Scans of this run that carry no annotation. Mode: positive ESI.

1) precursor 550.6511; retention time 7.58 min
> (298.352) 100
> (297.340) 23
> (95.083) 19
> (548.602) 13
> (548.849) 12
> (164.133) 12
> (289.089) 10
> (341.266) 10
> (215.155) 10
> (296.319) 10

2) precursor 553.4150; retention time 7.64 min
> (313.181) 100
> (550.627) 96
> (551.631) 54
> (298.346) 18
> (314.184) 13
> (263.198) 5
> (315.180) 5
> (312.167) 3

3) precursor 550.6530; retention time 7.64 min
> (313.181) 100
> (298.349) 31
> (299.347) 9
> (296.324) 5
> (314.185) 4
> (263.196) 4
> (312.175) 3
> (315.198) 3

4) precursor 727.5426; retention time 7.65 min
> (549.369) 100
> (97.063) 95
> (98.071) 87
> (123.013) 82
> (399.142) 82
> (471.309) 79
> (568.342) 79
> (199.095) 76
> (173.162) 74
> (725.496) 71
> (369.165) 68
> (194.197) 66
> (606.350) 63
> (618.527) 63
> (133.102) 61
> (101.098) 55
> (311.224) 55
> (553.372) 55

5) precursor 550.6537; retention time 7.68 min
> (298.346) 100
> (313.183) 52
> (299.349) 24
> (286.180) 11
> (314.181) 10
> (283.191) 8
> (514.462) 8
> (548.614) 7
> (537.455) 7
> (182.047) 6
> (263.208) 6
> (547.505) 6
> (153.058) 6
> (313.866) 6
> (509.415) 5
> (420.301) 5
> (270.182) 5
> (312.171) 5
> (547.378) 5

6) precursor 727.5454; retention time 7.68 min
> (623.708) 100
> (200.068) 74
> (233.207) 66
> (255.164) 56
> (456.350) 48
> (322.972) 44
> (331.214) 44
> (590.464) 40
> (529.402) 38
> (724.493) 30

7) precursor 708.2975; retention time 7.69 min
> (667.242) 100
> (668.247) 33
> (669.236) 31
> (670.241) 20
> (651.213) 18
> (653.215) 13
> (383.073) 10
> (652.223) 9
> (685.277) 9
> (570.455) 8
> (433.120) 8
> (445.041) 8
> (461.043) 8
> (569.953) 8
> (317.032) 8
> (336.081) 7
> (251.198) 7
> (415.122) 7
> (706.482) 7
> (419.100) 6
> (438.287) 6
> (214.958) 6
> (385.084) 6
> (434.758) 6
> (575.261) 6
> (107.087) 5
> (334.063) 5
> (368.395) 5
> (517.169) 5
> (705.528) 5
> (215.145) 5
> (306.242) 5
> (401.094) 5
> (245.173) 5
> (363.069) 5
> (417.123) 5

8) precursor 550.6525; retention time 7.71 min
> (298.349) 100
> (299.354) 79
> (296.329) 36
> (542.951) 22
> (441.348) 14
> (547.296) 14
> (225.169) 12
> (450.419) 12
> (485.378) 11
> (313.185) 10
> (547.588) 10
> (493.401) 10
> (548.341) 9
> (286.191) 8
> (426.386) 8
> (492.439) 8

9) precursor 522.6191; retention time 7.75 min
> (270.325) 100
> (72.075) 59
> (520.479) 50
> (298.347) 41

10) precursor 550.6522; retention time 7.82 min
> (298.346) 100
> (299.350) 23
> (301.320) 17
> (514.404) 16
> (422.328) 15
> (547.400) 15
> (392.132) 15
> (123.126) 14
> (200.212) 14
> (296.362) 12
> (432.727) 11

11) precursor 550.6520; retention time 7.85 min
> (298.353) 100
> (535.594) 28
> (299.357) 26
> (296.340) 19
> (288.189) 16
> (547.859) 13

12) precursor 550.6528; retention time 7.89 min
> (298.346) 100
> (548.603) 21
> (304.203) 15
> (537.853) 13
> (547.462) 12
> (124.097) 12
> (297.339) 11
> (299.345) 11
> (482.713) 10
> (233.177) 8
> (402.895) 8
> (296.317) 7
> (547.916) 6

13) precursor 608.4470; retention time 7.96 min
> (255.224) 100
> (320.867) 55
> (116.052) 53
> (295.089) 53
> (475.346) 50

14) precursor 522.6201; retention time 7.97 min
> (474.374) 100
> (325.220) 77
> (299.357) 67
> (510.262) 67
> (337.179) 56
> (519.416) 56
> (298.352) 54
> (457.397) 51
> (149.132) 49
> (318.291) 49
> (521.095) 44
> (270.319) 36

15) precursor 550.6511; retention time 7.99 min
> (298.344) 100
> (299.349) 28
> (410.801) 14
> (447.298) 14
> (547.591) 14
> (159.124) 13
> (300.362) 12
> (336.196) 12
> (131.160) 11
> (388.303) 11
> (510.391) 11
> (296.349) 10
> (531.895) 9

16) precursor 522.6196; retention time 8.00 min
> (270.312) 100
> (298.372) 52
> (334.049) 50

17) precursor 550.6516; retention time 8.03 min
> (298.345) 100
> (299.353) 43
> (531.072) 23
> (123.119) 20
> (229.000) 15
> (111.080) 14
> (296.316) 14
> (525.388) 14
> (392.244) 13

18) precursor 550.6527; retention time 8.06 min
> (298.344) 100
> (393.380) 19
> (362.337) 17
> (123.119) 15
> (299.345) 14
> (548.359) 14
> (296.338) 13
> (276.153) 12
> (548.605) 12
> (520.621) 11
> (98.981) 10
> (547.702) 9

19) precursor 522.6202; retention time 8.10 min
> (278.893) 100
> (298.353) 80
> (377.204) 80
> (62.050) 67
> (335.880) 63
> (520.359) 60
> (415.321) 57
> (268.277) 55
> (270.318) 52
> (296.349) 52

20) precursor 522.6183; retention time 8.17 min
> (270.319) 100
> (298.345) 83
> (271.314) 56
> (332.884) 50
> (268.293) 46
> (519.327) 42
> (244.204) 40
> (520.591) 40
> (381.287) 37

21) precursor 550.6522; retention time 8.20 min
> (298.349) 100
> (299.348) 15
> (181.092) 12
> (296.323) 11
> (398.848) 11
> (509.398) 10
> (548.625) 10
> (93.067) 10
> (409.200) 9
> (547.498) 9
> (547.406) 8
> (451.106) 8
> (229.174) 8
> (300.345) 8
> (484.238) 7

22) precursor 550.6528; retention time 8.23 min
> (298.348) 100
> (299.344) 25
> (296.325) 11
> (298.178) 10
> (226.961) 9
> (536.389) 8
> (277.214) 8
> (195.095) 7
> (548.517) 7
> (437.258) 7
> (548.868) 4

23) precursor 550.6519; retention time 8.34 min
> (298.344) 100
> (299.355) 35
> (284.196) 26
> (503.413) 23
> (453.218) 18
> (300.344) 15
> (547.414) 13

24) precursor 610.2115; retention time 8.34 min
> (355.066) 100
> (239.092) 44
> (299.058) 40
> (286.004) 39
> (149.047) 32
> (266.999) 31
> (285.008) 27
> (281.053) 20
> (221.087) 17
> (300.055) 17
> (147.065) 15
> (326.967) 14
> (373.077) 14
> (400.981) 12
> (167.054) 11
> (240.089) 11
> (418.991) 10
> (356.075) 10
> (266.015) 9
> (283.050) 9
> (343.014) 9
> (358.054) 9
> (416.034) 9
> (73.084) 9
> (75.043) 9
> (374.049) 9
> (222.080) 8
> (267.337) 8
> (282.051) 8
> (357.053) 8
> (487.115) 8
> (402.981) 8
> (267.994) 7
> (491.048) 7
> (150.050) 7
> (344.974) 7

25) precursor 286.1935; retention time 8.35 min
> (175.063) 100
> (186.055) 67
> (284.333) 45
> (200.065) 37
> (146.049) 29
> (268.273) 23
> (270.146) 17
> (174.051) 15

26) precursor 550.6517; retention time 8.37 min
> (298.343) 100
> (296.345) 47
> (312.191) 45
> (548.498) 43
> (299.352) 40
> (243.946) 39
> (71.088) 35
> (90.976) 28
> (303.080) 28
> (507.357) 28
> (547.421) 25

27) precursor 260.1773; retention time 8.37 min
> (175.064) 100
> (147.068) 96
> (186.060) 92
> (242.158) 51
> (176.068) 45
> (158.057) 40
> (201.078) 40

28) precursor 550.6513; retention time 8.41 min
> (298.349) 100
> (548.610) 20
> (467.984) 17
> (132.992) 16
> (312.182) 12
> (299.358) 11
> (544.899) 10
> (548.430) 9
> (203.072) 9
> (421.230) 9
> (407.940) 8
> (298.992) 6

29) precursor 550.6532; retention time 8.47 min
> (298.350) 100
> (299.350) 15
> (296.324) 13
> (548.622) 10
> (411.825) 7
> (158.957) 7
> (509.416) 7
> (182.151) 6
> (510.755) 6
> (507.361) 6
> (332.144) 6
> (525.378) 5
> (547.492) 5
> (297.342) 5
> (398.966) 5
> (313.186) 5
> (510.438) 5

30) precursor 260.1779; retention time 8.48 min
> (175.068) 100
> (176.069) 51
> (147.073) 36
> (146.059) 34
> (188.066) 23
> (186.064) 21
> (130.061) 21
> (132.046) 16
> (159.077) 16
> (160.060) 15
> (244.137) 15
> (187.061) 15
> (200.080) 15

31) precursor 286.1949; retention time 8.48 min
> (186.054) 100
> (284.329) 63
> (175.061) 60
> (187.057) 22
> (268.321) 18
> (198.091) 16
> (160.076) 16
> (159.073) 15
> (216.100) 15
> (147.073) 14
> (189.080) 14
> (117.058) 14
> (158.058) 14
> (188.073) 14
> (146.064) 13
> (200.059) 13
> (174.053) 11
> (268.186) 10
> (130.068) 9
> (115.053) 9

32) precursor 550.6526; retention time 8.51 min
> (298.349) 100
> (299.352) 39
> (296.332) 33
> (548.609) 10
> (548.031) 8
> (239.084) 8
> (300.355) 7
> (213.112) 7
> (545.195) 7
> (548.842) 6
> (167.061) 6
> (410.389) 6
> (509.400) 6
> (413.248) 5
> (547.368) 5
> (547.608) 5

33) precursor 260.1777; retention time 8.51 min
> (175.065) 100
> (161.077) 24
> (234.093) 22
> (162.057) 22
> (186.062) 18
> (176.069) 17
> (146.066) 16
> (202.088) 16
> (172.077) 14
> (147.065) 13
> (200.113) 13
> (163.057) 12
> (258.160) 10

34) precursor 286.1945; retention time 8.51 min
> (186.057) 100
> (175.063) 84
> (188.072) 38
> (146.061) 34
> (202.090) 19
> (284.172) 16
> (174.053) 14
> (226.223) 13
> (201.070) 12
> (160.043) 12
> (147.066) 11
> (187.069) 9
> (230.189) 8
> (230.035) 8

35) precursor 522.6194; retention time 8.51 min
> (270.323) 100
> (422.420) 39
> (171.105) 38
> (133.102) 31
> (476.460) 31
> (477.393) 30
> (286.191) 29
> (298.346) 28
> (479.372) 27
> (483.484) 25
> (261.165) 24
> (248.046) 21
> (271.318) 19

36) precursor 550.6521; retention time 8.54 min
> (298.348) 100
> (299.356) 18
> (296.329) 13
> (509.385) 10
> (316.226) 9
> (444.365) 8
> (253.121) 8
> (263.208) 8
> (229.165) 7
> (456.418) 7
> (495.952) 7
> (548.616) 7
> (115.963) 7
> (225.054) 6
> (192.018) 6
> (318.156) 6
> (105.071) 5
> (236.999) 5
> (307.112) 5

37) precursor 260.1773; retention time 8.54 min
> (175.062) 100
> (147.075) 69
> (146.062) 56
> (188.076) 39
> (186.055) 21
> (247.103) 21
> (191.092) 15
> (176.864) 14
> (189.071) 14
> (174.061) 13

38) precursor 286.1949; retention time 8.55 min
> (186.059) 100
> (175.064) 88
> (176.065) 40
> (202.083) 37
> (188.076) 36
> (189.082) 33
> (216.103) 30
> (147.067) 27
> (146.060) 24
> (187.060) 19
> (198.098) 19
> (168.076) 18
> (172.074) 18
> (270.182) 17
> (233.898) 16
> (201.078) 16
> (223.899) 16
> (200.067) 15
> (174.053) 13

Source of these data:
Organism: Pseudomonas aeruginosa
Instrument: microTOF LC
Extract: ethyl acetate/methanol
Genotype: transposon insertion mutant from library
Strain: PA14
Data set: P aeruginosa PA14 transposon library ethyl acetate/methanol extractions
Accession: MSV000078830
